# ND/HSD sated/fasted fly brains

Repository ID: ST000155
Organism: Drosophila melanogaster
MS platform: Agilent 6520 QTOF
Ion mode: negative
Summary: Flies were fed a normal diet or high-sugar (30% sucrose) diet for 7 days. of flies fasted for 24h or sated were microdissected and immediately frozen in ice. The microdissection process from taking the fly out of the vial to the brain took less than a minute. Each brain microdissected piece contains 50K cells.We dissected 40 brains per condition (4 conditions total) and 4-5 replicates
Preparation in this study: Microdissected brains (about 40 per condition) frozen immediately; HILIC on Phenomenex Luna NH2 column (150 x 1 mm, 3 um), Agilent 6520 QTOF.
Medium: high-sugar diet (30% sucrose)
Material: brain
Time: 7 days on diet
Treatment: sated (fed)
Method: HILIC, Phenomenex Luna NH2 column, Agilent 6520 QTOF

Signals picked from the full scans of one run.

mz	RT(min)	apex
984.003	19.58	7.7e2
456.841	19.59	1.0e3
548.817	19.59	9.7e2
214.937	19.61	1.9e3
376.844	19.61	1.1e3
298.875	19.63	9.8e2
272.871	19.64	1.7e3
452.806	19.66	1.2e3
554.817	19.69	7.9e2
358.874	19.73	1.0e3
292.884	19.73	8.3e2
118.952	19.74	1.8e3
456.840	19.74	1.2e3
340.874	19.74	8.7e2
428.853	19.76	1.7e3
280.909	19.76	1.3e3
572.762	19.76	1.1e3
570.792	19.76	1.1e3
332.879	19.76	1.0e3
260.906	19.76	9.1e2
78.960	19.78	3.3e3
556.783	19.78	1.2e3
156.938	19.81	2.9e3
454.830	19.81	2.6e3
452.812	19.81	1.5e3
396.850	19.81	1.2e3
516.773	19.81	9.5e2
576.768	19.81	8.0e2
350.849	19.81	7.7e2
532.837	19.83	1.6e3
238.903	19.83	1.2e3
155.946	19.83	1.0e3
550.780	19.83	7.7e2
214.893	19.84	1.5e3
360.875	19.84	1.3e3
278.916	19.84	1.2e3
291.030	19.84	1.1e3
220.900	19.84	8.9e2
496.795	19.86	1.5e3
292.892	19.86	1.0e3
574.767	19.86	9.8e2
262.900	19.86	7.6e2
548.813	19.88	1.7e3
432.816	19.88	1.6e3
466.807	19.88	7.6e2
412.879	19.91	2.6e3
472.819	19.93	1.4e3
534.797	19.93	1.4e3
158.929	19.93	1.4e3
141.019	19.93	8.4e2
414.846	19.94	2.4e3
474.813	19.94	1.5e3
255.913	19.94	8.3e2
434.835	19.96	3.0e3
175.949	19.96	2.4e3
256.898	19.96	1.8e3
428.858	19.96	1.4e3
155.948	19.96	9.9e2
466.810	19.96	8.0e2
253.922	19.98	9.1e2
378.878	19.98	7.7e2
416.844	20.01	1.2e3
141.016	20.04	1.1e3
968.000	20.04	9.3e2
418.849	20.04	9.3e2
454.824	20.06	2.4e3
255.233	20.08	1.1e3
318.874	20.08	8.7e2
514.782	20.11	2.3e3
291.029	20.11	1.4e3
318.877	20.11	1.3e3
376.843	20.13	2.1e3
276.894	20.13	1.7e3
592.760	20.13	8.9e2
616.755	20.13	8.4e2
346.059	20.14	8.2e2
516.784	20.14	7.7e2
305.046	20.14	7.6e2
352.859	20.16	3.2e3
298.872	20.16	1.3e3
278.921	20.16	9.9e2
175.946	20.18	2.6e3
316.880	20.18	1.9e3
470.830	20.18	1.2e3
590.765	20.18	1.1e3
138.931	20.18	8.9e2
370.855	20.18	8.3e2
492.793	20.19	1.1e3
412.873	20.21	1.6e3
652.730	20.21	9.2e2
452.817	20.23	2.2e3
572.761	20.23	2.0e3
574.758	20.23	1.6e3
472.816	20.23	1.2e3
450.836	20.24	3.1e3
375.845	20.24	1.4e3
396.852	20.24	1.3e3
297.871	20.26	1.0e3
143.107	20.26	8.9e2
368.836	20.26	7.7e2
